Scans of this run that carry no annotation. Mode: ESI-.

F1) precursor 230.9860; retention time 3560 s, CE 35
127.0192 / 20; 129.1702 / 14; 171.1041 / 17; 181.1201 / 26; 184.0856 / 19; 185.0839 / 100; 187.0590 / 71; 201.0986 / 27; 213.0870 / 87; 216.1590 / 26

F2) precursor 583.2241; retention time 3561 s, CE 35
180.9517 / 10; 254.9714 / 13; 257.0627 / 33; 275.0589 / 64; 307.1572 / 100; 309.1374 / 59; 325.0540 / 15; 437.3586 / 7; 487.3817 / 10; 565.2050 / 33

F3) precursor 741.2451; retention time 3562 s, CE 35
309.1147 / 81; 521.2787 / 88; 565.2032 / 89; 567.3297 / 19; 623.1955 / 29; 641.3347 / 26; 679.2742 / 28; 697.2870 / 96; 705.2055 / 28; 723.2187 / 100

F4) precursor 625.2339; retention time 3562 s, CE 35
257.1075 / 18; 309.0419 / 100; 456.1712 / 24; 487.1602 / 26; 555.5638 / 13; 583.9599 / 21; 599.2854 / 15; 607.4057 / 48; 608.4238 / 33; 616.3912 / 33

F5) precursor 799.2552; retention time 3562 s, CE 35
291.0214 / 17; 327.1652 / 15; 379.1161 / 15; 457.2145 / 23; 491.2355 / 28; 509.2232 / 49; 669.3801 / 18; 754.4443 / 15; 755.3454 / 53; 781.3773 / 100

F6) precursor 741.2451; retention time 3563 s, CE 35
309.1750 / 47; 310.1790 / 32; 522.3107 / 45; 565.2209 / 33; 566.2314 / 62; 642.2690 / 41; 682.2819 / 28; 697.8669 / 30; 698.4782 / 66; 723.9906 / 100

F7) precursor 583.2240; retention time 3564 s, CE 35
255.0879 / 10; 257.0230 / 26; 275.0652 / 58; 291.0318 / 19; 307.1557 / 100; 309.1637 / 92; 325.1741 / 31; 431.2805 / 8; 539.2614 / 12; 565.1751 / 26

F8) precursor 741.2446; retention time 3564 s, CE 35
309.0717 / 67; 521.2437 / 59; 565.0512 / 100; 623.1385 / 32; 641.4063 / 31; 679.3284 / 24; 681.2606 / 23; 697.1645 / 56; 705.2449 / 36; 723.2940 / 77

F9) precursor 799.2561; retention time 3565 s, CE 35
457.3665 / 23; 491.2092 / 26; 508.4319 / 17; 509.2836 / 60; 541.1089 / 18; 543.1733 / 18; 669.4559 / 23; 755.4245 / 72; 780.3489 / 33; 781.4062 / 100

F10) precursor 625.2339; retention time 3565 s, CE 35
309.2013 / 100; 487.4098 / 16; 492.8260 / 22; 560.1182 / 20; 581.6740 / 17; 592.5078 / 20; 599.5618 / 17; 603.6873 / 18; 607.3423 / 55; 616.0889 / 50

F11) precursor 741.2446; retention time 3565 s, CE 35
309.0182 / 33; 521.4722 / 19; 522.4220 / 33; 565.0144 / 23; 566.1519 / 66; 642.0325 / 26; 680.3735 / 32; 698.3246 / 32; 706.4232 / 54; 724.1886 / 100

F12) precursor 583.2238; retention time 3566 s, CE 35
213.1954 / 6; 255.1147 / 12; 257.0640 / 27; 275.0554 / 43; 291.1796 / 8; 307.1369 / 55; 309.2233 / 100; 325.1176 / 13; 539.4459 / 5; 565.3359 / 15

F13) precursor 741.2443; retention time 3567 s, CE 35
309.2629 / 46; 521.2289 / 34; 565.1939 / 100; 623.2768 / 50; 641.3412 / 46; 681.1981 / 26; 693.3195 / 23; 697.2245 / 37; 705.2847 / 47; 723.2720 / 84

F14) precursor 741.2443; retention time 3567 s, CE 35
309.2075 / 28; 522.3618 / 24; 566.1055 / 100; 624.3398 / 43; 642.4034 / 30; 680.3158 / 25; 697.9645 / 28; 706.4174 / 41; 723.4923 / 19; 724.3528 / 76

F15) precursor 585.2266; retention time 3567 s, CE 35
227.0063 / 27; 254.1205 / 7; 255.1263 / 100; 257.1386 / 10; 273.1404 / 29; 275.0541 / 10; 308.3772 / 8; 309.2313 / 21; 311.1340 / 19; 567.2401 / 11

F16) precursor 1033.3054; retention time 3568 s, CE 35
523.1957 / 3; 645.4004 / 6; 723.3315 / 3; 741.0891 / 9; 757.1738 / 13; 774.4673 / 19; 775.3066 / 100; 903.4064 / 3; 989.4690 / 5; 1015.5061 / 11

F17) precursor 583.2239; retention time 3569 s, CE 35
254.0561 / 14; 255.0603 / 9; 257.1366 / 20; 275.1073 / 24; 307.1603 / 16; 308.2548 / 21; 309.2128 / 100; 310.2147 / 45; 565.4837 / 12; 566.3514 / 10

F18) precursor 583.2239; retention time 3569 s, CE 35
226.9322 / 23; 255.1292 / 100; 273.1354 / 35; 275.2070 / 6; 308.2713 / 9; 309.1469 / 37; 310.1788 / 16; 311.1068 / 13; 566.4564 / 8; 567.2126 / 13

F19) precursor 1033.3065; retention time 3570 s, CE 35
645.1690 / 9; 723.3511 / 7; 741.2562 / 11; 757.3239 / 17; 774.4099 / 25; 775.2281 / 100; 971.4756 / 4; 981.2041 / 4; 989.4829 / 8; 1014.8195 / 5

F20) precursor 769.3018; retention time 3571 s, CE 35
259.1502 / 4; 459.3250 / 3; 477.3764 / 4; 493.2302 / 10; 511.1906 / 100; 725.4720 / 4; 751.4664 / 2

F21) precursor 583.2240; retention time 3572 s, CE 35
254.0660 / 11; 257.3195 / 18; 275.1203 / 26; 276.1701 / 7; 291.1357 / 10; 307.1323 / 32; 308.2775 / 15; 309.1414 / 100; 310.1168 / 44; 565.3809 / 15

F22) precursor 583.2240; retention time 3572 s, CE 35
227.1023 / 18; 255.1397 / 100; 257.1414 / 7; 273.0002 / 25; 275.1212 / 9; 308.1387 / 6; 309.1867 / 26; 310.2479 / 13; 311.0856 / 11; 567.3145 / 10

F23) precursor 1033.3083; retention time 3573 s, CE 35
645.2172 / 9; 709.3406 / 4; 722.9249 / 4; 741.2369 / 14; 757.3672 / 21; 774.7775 / 54; 775.4187 / 100; 903.4327 / 6; 989.3599 / 5; 1015.3235 / 12

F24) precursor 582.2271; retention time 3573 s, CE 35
256.0634 / 55; 307.2488 / 65; 308.2295 / 100; 381.8120 / 16; 422.8322 / 28; 453.2598 / 17; 524.3676 / 22; 538.6289 / 32; 545.8488 / 16; 564.3138 / 16

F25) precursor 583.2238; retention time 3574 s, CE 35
253.9838 / 10; 255.0042 / 6; 257.0626 / 16; 275.1021 / 21; 291.1829 / 13; 307.2338 / 23; 309.1253 / 100; 310.1039 / 29; 521.3663 / 6; 565.3429 / 11

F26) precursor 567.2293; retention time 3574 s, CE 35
257.1094 / 32; 275.1494 / 61; 291.1785 / 19; 309.1596 / 100; 421.1391 / 29; 471.4203 / 14; 505.3517 / 9; 515.6512 / 9; 523.3778 / 29; 549.2913 / 23

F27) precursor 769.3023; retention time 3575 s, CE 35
259.1551 / 6; 347.1821 / 3; 459.3271 / 3; 477.4258 / 3; 493.3489 / 13; 510.4803 / 11; 511.3240 / 100; 709.5940 / 2; 725.4095 / 5; 751.2593 / 3

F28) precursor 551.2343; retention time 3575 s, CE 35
507.2872 / 100

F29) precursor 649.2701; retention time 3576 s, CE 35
257.0884 / 20; 274.2594 / 11; 275.1512 / 100; 373.2622 / 31; 602.8117 / 5; 604.6320 / 9; 605.2816 / 89; 607.2460 / 4; 613.3274 / 5; 630.7974 / 6

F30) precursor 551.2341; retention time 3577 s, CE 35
473.3854 / 2; 507.3074 / 100

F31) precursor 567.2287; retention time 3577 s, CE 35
195.0381 / 11; 213.1408 / 14; 257.0574 / 19; 275.2097 / 53; 291.2657 / 17; 309.2146 / 100; 471.3864 / 24; 521.2341 / 19; 523.3931 / 20; 549.2843 / 38

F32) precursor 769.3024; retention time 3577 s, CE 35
259.0424 / 6; 329.2401 / 2; 459.2365 / 4; 477.2314 / 4; 493.2593 / 10; 510.1996 / 4; 511.3088 / 100; 725.5258 / 3; 751.5031 / 4

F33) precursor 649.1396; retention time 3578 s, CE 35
257.1275 / 12; 274.1122 / 5; 275.2258 / 100; 308.9994 / 5; 319.1300 / 7; 373.3543 / 24; 602.6010 / 7; 603.6384 / 6; 605.1974 / 96; 631.0330 / 17

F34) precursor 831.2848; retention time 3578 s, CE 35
457.2191 / 11; 491.2241 / 13; 509.3206 / 37; 701.5419 / 13; 780.7122 / 15; 781.4857 / 21; 787.4751 / 50; 799.1432 / 59; 812.2644 / 22; 813.3289 / 100

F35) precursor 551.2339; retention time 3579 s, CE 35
507.2905 / 100; 533.3509 / 2

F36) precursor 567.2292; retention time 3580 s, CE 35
257.2528 / 19; 269.1091 / 19; 275.0864 / 53; 309.1204 / 100; 470.4016 / 16; 471.4675 / 21; 521.2773 / 20; 523.3388 / 35; 533.3762 / 22; 549.2922 / 44

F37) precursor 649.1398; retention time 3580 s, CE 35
256.9310 / 18; 273.9625 / 9; 275.1291 / 60; 373.3540 / 20; 603.1064 / 16; 605.2072 / 100; 630.7526 / 16; 631.3643 / 13; 634.5587 / 8; 639.9070 / 10

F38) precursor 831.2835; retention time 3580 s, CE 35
475.2079 / 21; 491.2217 / 27; 509.3157 / 69; 701.4136 / 20; 781.0493 / 39; 787.5137 / 34; 798.2842 / 23; 799.2994 / 100; 812.3515 / 26; 813.4564 / 86

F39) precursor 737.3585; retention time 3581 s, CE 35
309.1127 / 37; 347.2246 / 23; 535.3810 / 25; 618.9997 / 22; 649.3556 / 35; 687.1013 / 43; 691.5605 / 29; 693.3839 / 100; 719.1426 / 47; 735.2692 / 34

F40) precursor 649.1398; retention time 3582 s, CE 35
257.2990 / 6; 275.1061 / 51; 373.2935 / 12; 477.8843 / 8; 549.0067 / 5; 602.5844 / 7; 603.3869 / 10; 605.2326 / 100; 617.6950 / 6; 631.5123 / 15

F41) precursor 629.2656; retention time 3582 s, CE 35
257.0479 / 4; 274.1169 / 3; 275.1063 / 25; 321.3344 / 3; 353.2540 / 100; 354.2675 / 4; 499.2257 / 2; 609.3460 / 2; 611.1738 / 12

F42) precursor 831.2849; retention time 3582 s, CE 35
379.1879 / 18; 491.2910 / 19; 508.5765 / 20; 509.2342 / 42; 781.2438 / 45; 787.2687 / 19; 798.1081 / 37; 799.3578 / 82; 812.3089 / 30; 813.3562 / 100

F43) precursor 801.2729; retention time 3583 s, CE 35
379.1886 / 20; 457.2764 / 15; 491.2498 / 29; 509.2567 / 59; 543.2359 / 17; 749.2442 / 21; 757.4186 / 21; 767.3709 / 23; 782.6513 / 23; 783.3209 / 100

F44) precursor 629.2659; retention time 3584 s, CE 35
257.0931 / 4; 274.1544 / 3; 275.0680 / 24; 353.3328 / 100; 499.0447 / 2; 611.0693 / 8

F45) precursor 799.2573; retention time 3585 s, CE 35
413.1951 / 11; 489.3865 / 11; 491.0453 / 19; 509.3304 / 21; 541.0683 / 12; 547.3787 / 13; 669.4164 / 30; 721.3558 / 17; 755.4033 / 100; 781.3837 / 85

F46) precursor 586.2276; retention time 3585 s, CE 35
227.0342 / 19; 255.1252 / 100; 256.0976 / 33; 273.1408 / 25; 274.2151 / 7; 309.2736 / 5; 502.7575 / 6; 542.0992 / 5; 567.2407 / 15; 568.2782 / 14

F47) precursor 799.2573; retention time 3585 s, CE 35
379.2914 / 16; 447.2938 / 15; 491.3470 / 27; 509.1834 / 55; 543.2207 / 14; 671.4645 / 14; 757.2831 / 24; 767.3314 / 17; 782.5370 / 47; 783.4451 / 100

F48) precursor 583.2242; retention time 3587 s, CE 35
255.1109 / 53; 257.0992 / 18; 273.1760 / 24; 275.1748 / 47; 307.1315 / 78; 309.0952 / 100; 325.1592 / 20; 431.3589 / 14; 539.2598 / 23; 565.4058 / 37

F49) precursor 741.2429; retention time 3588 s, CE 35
309.1398 / 22; 465.3794 / 24; 483.2177 / 63; 521.3015 / 27; 565.3349 / 38; 567.1898 / 26; 661.4030 / 20; 681.3889 / 29; 697.2363 / 23; 723.3485 / 100

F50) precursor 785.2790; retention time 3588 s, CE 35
447.2711 / 19; 491.2606 / 61; 508.4631 / 35; 509.3536 / 93; 533.3429 / 17; 621.2929 / 21; 655.2338 / 29; 733.2903 / 24; 751.4741 / 36; 767.3849 / 100

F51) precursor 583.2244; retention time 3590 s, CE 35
255.0264 / 58; 257.1063 / 24; 272.9879 / 28; 275.0918 / 52; 307.0442 / 100; 309.2595 / 91; 325.1695 / 35; 537.0499 / 24; 539.2926 / 20; 565.3126 / 66

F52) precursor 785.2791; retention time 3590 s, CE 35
421.1997 / 14; 491.1981 / 61; 508.2670 / 21; 509.2966 / 93; 621.3719 / 16; 655.5103 / 19; 733.3845 / 18; 751.4549 / 30; 766.2951 / 18; 767.2864 / 100

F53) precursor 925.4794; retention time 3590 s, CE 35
483.5334 / 8; 523.5695 / 3; 549.4725 / 2; 551.4940 / 7; 569.5625 / 11; 595.5620 / 4; 613.5513 / 2; 701.5707 / 6; 763.5320 / 100; 805.6010 / 5

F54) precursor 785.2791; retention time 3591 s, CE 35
447.1203 / 18; 491.1003 / 67; 492.2705 / 19; 509.2137 / 100; 510.2672 / 26; 655.3992 / 26; 733.2456 / 24; 751.3552 / 27; 767.3584 / 93; 768.3548 / 62

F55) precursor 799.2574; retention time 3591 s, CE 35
327.1734 / 8; 379.1297 / 8; 491.4009 / 7; 509.3140 / 9; 541.2471 / 12; 543.2635 / 6; 669.3156 / 10; 755.4028 / 100; 780.3025 / 7; 781.2772 / 38

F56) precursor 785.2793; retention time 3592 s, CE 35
421.2883 / 14; 490.2728 / 26; 491.1918 / 64; 508.2427 / 30; 509.2255 / 95; 655.4262 / 27; 733.4632 / 26; 751.4101 / 45; 766.4439 / 33; 767.3377 / 100

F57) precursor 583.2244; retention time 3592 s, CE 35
255.1185 / 59; 257.1284 / 27; 273.0557 / 32; 275.0647 / 56; 307.0839 / 100; 309.1983 / 64; 325.0633 / 36; 533.3396 / 33; 539.1541 / 20; 565.3677 / 64

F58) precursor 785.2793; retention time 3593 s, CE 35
421.1850 / 17; 447.1876 / 18; 491.3192 / 57; 509.2385 / 91; 510.2383 / 34; 655.3077 / 19; 751.3873 / 31; 752.3527 / 18; 767.2922 / 100; 768.3201 / 68

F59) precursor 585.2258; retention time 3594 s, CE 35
178.8952 / 3; 211.0856 / 3; 227.1028 / 23; 255.0353 / 100; 273.0356 / 27; 309.1605 / 11; 567.0520 / 16

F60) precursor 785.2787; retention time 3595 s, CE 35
421.1995 / 14; 491.1801 / 63; 509.2722 / 100; 510.2762 / 21; 527.2384 / 15; 655.3478 / 18; 733.4053 / 19; 751.4223 / 38; 767.3485 / 99; 768.3532 / 36

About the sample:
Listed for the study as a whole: Petroselinum crispum, blank sample
Mass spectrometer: LTQ-FT (Thermo Fisher Scientific)
Run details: tissue: root; treatment: cultivation shelf grown, 15N labeled; organism: Petroselinum crispum; cultivar: Paramount
Project: LC-MS analysis of parsley
